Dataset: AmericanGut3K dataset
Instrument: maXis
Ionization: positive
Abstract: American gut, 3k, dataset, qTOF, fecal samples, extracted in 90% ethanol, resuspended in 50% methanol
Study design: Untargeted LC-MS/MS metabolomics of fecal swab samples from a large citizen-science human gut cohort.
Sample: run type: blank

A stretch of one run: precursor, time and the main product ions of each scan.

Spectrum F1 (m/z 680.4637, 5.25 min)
135.0075	112
160.1440	119
257.0026	130
296.2281	86
308.1419	179
309.1502	67
365.1986	86
396.0614	97
422.8289	78
443.1226	89
454.3058	60
468.9008	93
475.0421	60
475.9756	78
505.2242	82
534.7332	119
536.7869	86
570.9731	160
586.5565	89
589.4203	60
614.9903	97
627.6304	127
651.0359	127
669.1299	78
677.4690	112
678.1091	71
680.4731	999

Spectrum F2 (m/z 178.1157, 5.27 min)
100.9971	574
119.0493	361
121.0673	382
134.8848	552
154.9401	999
166.0573	744
167.0159	892

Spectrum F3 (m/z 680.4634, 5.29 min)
123.0446	31
162.9746	35
201.1265	33
257.0165	42
291.2184	41
311.1664	35
348.1992	31
390.9018	24
392.8625	35
413.0192	30
431.2465	30
459.0525	31
462.9627	26
482.7267	29
493.9322	38
507.3458	26
532.3018	34
554.8156	33
558.9445	34
577.2914	27
593.5756	39
595.7338	43
610.8429	34
623.6554	41
637.6069	30
641.0034	33
642.9238	27
643.1010	49
656.9250	26
658.5154	29
675.6844	35
676.9501	38
677.2640	26
677.5142	37
678.4998	33
680.4637	999

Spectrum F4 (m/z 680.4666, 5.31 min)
123.0420	49
251.9555	36
259.1227	55
265.0402	53
303.9416	81
313.1899	49
313.2218	34
340.8881	34
366.7667	40
367.1931	72
380.9965	81
385.1171	40
420.9254	38
429.1347	55
451.1670	51
471.1986	57
505.3398	47
543.1274	45
562.0131	51
585.0526	45
622.0201	51
629.0065	34
635.0369	91
644.9669	64
660.2310	45
673.9771	47
676.5719	53
678.2922	34
678.4736	38
680.4630	999

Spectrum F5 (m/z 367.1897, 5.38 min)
85.0999	105
131.0840	71
141.0116	139
171.0600	96
224.1024	122
232.9358	82
257.0269	130
290.0185	76
300.9196	59
304.9901	68
328.8302	57
328.9968	51
347.1724	93
367.1877	999

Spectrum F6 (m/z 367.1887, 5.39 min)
147.1191	78
183.0173	84
199.0417	64
231.0804	61
289.1049	72
292.9811	84
309.8926	64
340.8933	58
347.2117	49
351.2712	95
365.1347	170
367.1885	999

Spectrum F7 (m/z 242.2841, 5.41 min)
85.1026	69
155.9777	68
171.0319	32
180.9880	113
215.0482	69
242.2856	999

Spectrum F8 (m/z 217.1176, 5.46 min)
109.0991	580
152.9872	902
191.9305	935
193.9897	580
211.9562	999
215.1671	774

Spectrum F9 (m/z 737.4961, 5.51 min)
275.1737	62
292.2140	97
329.1010	76
339.1461	97
350.2556	83
389.7871	55
395.2474	55
413.9298	55
414.0449	73
418.9026	69
464.9140	73
465.3420	66
520.0010	80
552.1256	114
613.0329	87
614.8109	69
615.7108	69
640.0399	94
684.3862	73
697.2752	59
713.8376	66
737.4990	999

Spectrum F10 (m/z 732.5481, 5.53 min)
117.0914	132
136.9197	40
175.1312	132
233.1777	72
291.2187	55
293.2143	45
305.1812	87
332.8358	89
339.0135	68
383.2635	64
450.9029	45
464.3613	75
465.3358	53
467.3310	66
523.3848	45
525.1122	34
576.9927	51
578.1093	51
610.9866	40
661.3276	36
688.9723	62
691.1228	36
715.5438	81
727.7324	47
727.8358	38
730.5141	72
732.5555	999

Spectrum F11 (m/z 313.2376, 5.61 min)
137.1339	95
141.1260	79
161.1368	105
169.1193	65
173.1387	62
225.0440	108
229.0115	79
231.1788	65
251.1396	98
267.2275	52
286.1110	98
295.2357	95
297.1727	105
299.0519	65
308.8915	65
313.2330	999

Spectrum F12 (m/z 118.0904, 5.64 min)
76.9263	699
116.0593	999

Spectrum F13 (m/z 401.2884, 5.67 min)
132.0815	95
135.9718	85
149.1146	58
163.9488	82
189.9624	85
204.9423	55
210.8568	89
230.9530	95
292.8834	61
296.9325	65
311.2016	68
323.1745	68
357.2279	78
380.0141	89
401.2831	999

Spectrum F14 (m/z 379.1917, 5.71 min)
95.0855	749
105.0690	624
118.0895	562
133.0837	843
173.1369	999
175.0322	687
201.1058	624
274.9131	624
291.2551	593
306.1161	687
317.3339	812
318.0623	500
323.1370	843
333.8641	624
354.9235	500
355.1870	500

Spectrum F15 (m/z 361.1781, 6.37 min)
80.9489	51
163.0798	42
185.0857	57
197.1332	49
205.0229	59
213.0872	74
234.0157	61
243.1163	45
255.2341	83
302.1484	49
313.1001	49
327.2739	55
331.8707	61
339.2146	53
359.2114	49
361.1776	999

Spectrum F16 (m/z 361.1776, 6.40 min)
80.9476	45
125.0975	68
141.1607	56
146.1172	43
151.0763	60
211.0591	56
244.0987	50
265.1390	50
296.9756	54
355.2122	37
361.1792	999

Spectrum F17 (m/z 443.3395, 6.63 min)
80.9467	67
105.0329	79
128.9530	50
155.1057	85
196.8752	85
201.0511	61
213.1090	79
217.0805	67
260.1743	64
274.9875	73
277.1729	93
361.2037	55
362.9989	53
375.0121	50
382.9473	114
398.8505	96
399.2342	146
402.1692	64
441.0349	102
441.3174	73
441.3694	88
443.3410	999

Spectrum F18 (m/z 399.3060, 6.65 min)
105.0695	80
115.9653	93
133.9707	90
134.9718	100
139.0779	131
153.0944	121
159.1564	66
165.1612	114
202.8415	66
232.8309	114
234.9209	55
297.2913	55
328.9565	66
346.9963	55
355.9526	73
377.0010	107
392.9845	76
396.8619	66
397.2000	66
397.3289	100
399.3076	999

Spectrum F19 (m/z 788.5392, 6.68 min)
87.0432	376
117.0891	75
175.1312	61
254.1395	85
477.0521	67
493.7816	51
515.3110	45
542.0684	59
569.4019	99
592.8735	85
654.3853	80
675.9471	43
742.8766	75
749.0058	67
773.5558	48
785.1610	51
786.0472	48
788.5470	999

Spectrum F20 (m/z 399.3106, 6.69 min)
92.9976	87
95.0829	69
117.0670	64
119.9542	59
129.0685	49
136.9161	61
139.0773	49
164.9319	51
179.0126	61
188.0043	56
208.0526	56
259.1160	120
296.2903	77
322.9875	51
332.0144	43
348.1236	69
355.9524	61
359.2339	59
367.0049	87
397.2267	74
397.2763	82
397.3353	43
399.3060	999

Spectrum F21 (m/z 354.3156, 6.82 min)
85.0943	309
89.0446	345
95.0151	392
99.0635	369
113.0762	404
117.0727	999
123.1188	357
131.0863	274
135.0819	274
211.0988	357
298.1606	226
313.2961	380
331.3040	678
332.3050	357
337.1414	190
350.2956	214
350.3228	238

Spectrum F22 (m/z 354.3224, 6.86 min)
117.0732	778
131.0912	156
145.1009	188
148.0845	156
153.1078	237
173.1391	213
198.9574	213
228.1538	328
263.9011	172
267.1037	270
309.0520	246
313.2475	213
313.2895	393
331.2990	491
332.3167	180
352.3531	311
354.3195	999

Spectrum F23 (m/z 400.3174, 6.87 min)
84.9583	588
115.9568	431
187.9758	431
228.0463	686
233.1340	490
295.9810	431
322.9307	372
343.1112	568
355.2018	353
356.1148	627
358.0100	823
367.7610	607
378.9909	999

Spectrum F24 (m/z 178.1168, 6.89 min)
91.0561	265
92.0584	230
119.0490	999
123.0876	168
131.0883	283
152.9667	247

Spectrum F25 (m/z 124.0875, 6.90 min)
113.9640	62
124.0874	999

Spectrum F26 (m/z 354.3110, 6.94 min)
75.0267	168
76.0257	196
77.0060	179
86.1042	185
87.0121	272
99.0645	445
101.0425	168
105.0681	144
131.0955	254
133.0872	133
135.0839	283
147.0808	110
149.0862	306
163.1147	150
165.0928	168
217.7878	202
227.0074	139
230.1397	127
253.0125	162
292.9846	115
300.0548	173
313.2899	115
314.2796	127
331.0458	98
331.3004	999
332.3072	451
332.6986	98
335.2626	92
349.3138	179

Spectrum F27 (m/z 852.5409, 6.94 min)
87.0482	295
161.0984	250
203.1781	341
245.1273	216
276.9803	318
343.7955	204
368.7720	216
395.0284	216
441.0303	193
459.2717	375
494.8031	216
650.7225	273
669.1878	295
704.3313	227
747.4955	273
759.5232	318
759.8422	216
805.9324	193
808.0390	261
808.5480	193
851.0358	216
852.5410	999

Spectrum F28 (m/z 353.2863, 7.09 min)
75.0217	113
87.0277	97
95.0158	53
113.0774	71
131.0934	71
145.1015	89
147.0843	55
149.1018	60
164.1156	95
242.9197	76
282.0455	66
288.9333	89
308.9003	87
313.2914	137
314.2971	131
331.3062	999
332.0902	55
332.3092	71
335.2789	45
338.3308	150
349.3052	71
353.2875	87

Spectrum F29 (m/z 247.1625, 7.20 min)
107.9643	49
124.0893	999
126.0448	55
148.0842	148
189.1156	70
212.1464	131
247.1643	58

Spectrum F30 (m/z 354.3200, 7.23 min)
77.0064	55
87.0422	55
95.0161	106
99.1191	117
111.0481	81
113.0232	68
117.0725	74
129.0680	49
131.0933	200
148.0796	83
157.1411	47
162.0217	49
285.1681	40
303.3175	96
307.2710	36
310.3127	100
313.2757	106
313.3037	125
314.3004	38
331.3016	999
332.3086	183
333.2961	38
349.3188	121
352.2167	36
354.3195	487

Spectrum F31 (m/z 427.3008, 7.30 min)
99.0787	90
107.0835	69
141.9585	99
152.0815	90
164.9331	69
251.1527	60
270.0772	69
425.3203	57
425.3546	72
427.3050	999

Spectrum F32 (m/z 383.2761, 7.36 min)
81.0693	85
87.0460	118
121.1032	47
123.1135	73
169.0788	73
170.0831	82
171.1434	109
226.8503	68
242.1317	79
283.1363	97
291.2030	65
341.2173	144
356.8860	132
381.1856	56
381.3218	138
383.2743	999

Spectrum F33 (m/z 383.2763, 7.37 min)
87.0441	84
99.0640	84
175.0945	69
221.1289	55
338.3301	45
361.3596	47
364.8162	53
381.1794	61
381.2571	50
381.3270	142
383.2747	999

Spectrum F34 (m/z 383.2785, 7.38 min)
95.0853	73
224.9850	54
336.2751	49
363.3208	122
379.0719	46
381.3293	218
383.2834	999

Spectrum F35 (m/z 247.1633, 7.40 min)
107.0613	65
107.9679	65
124.0870	999
125.0883	76
148.0916	160
189.1064	67
206.1395	67
207.1452	129

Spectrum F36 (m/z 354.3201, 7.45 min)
77.0041	150
80.9983	78
89.0406	78
93.0404	66
95.0142	95
107.0509	81
111.1221	75
117.0768	92
131.0885	234
135.0873	107
139.1493	61
140.9811	69
147.0876	124
149.0988	153
158.9646	101
164.1214	78
170.1589	66
245.1937	118
277.1569	92
295.2714	46
308.8477	156
310.1170	46
313.2910	341
314.2952	144
331.3024	999
331.7917	49
332.2990	251
333.2316	61
349.3145	191
352.3617	104
354.3150	635

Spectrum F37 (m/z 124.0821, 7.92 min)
83.0511	999

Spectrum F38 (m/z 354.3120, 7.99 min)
75.0237	90
77.0088	140
95.0188	81
96.0166	136
115.0561	56
117.0689	168
129.0672	84
131.0868	236
137.1268	96
147.0722	65
149.1017	59
165.0931	74
181.9347	112
195.2057	50
210.1815	71
295.2852	68
313.2932	248
314.2937	115
316.1016	90
330.2953	121
331.3036	999
331.3482	158
331.6949	136
349.3121	59
352.3197	81

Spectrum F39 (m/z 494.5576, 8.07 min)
161.8613	326
165.9510	489
300.8297	591
441.2197	408
449.2166	428
451.1211	367
475.2775	652
475.3914	509
475.7369	448
479.4179	999

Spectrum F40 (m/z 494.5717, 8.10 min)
87.0328	77
107.0827	86
111.9256	69
115.0691	49
115.1115	80
194.9924	89
221.1371	86
262.1435	52
381.1537	75
382.3324	83
385.8079	66
405.1326	86
419.8378	83
421.4683	60
454.9536	60
469.8401	69
492.3391	49
492.5488	55
494.5679	999
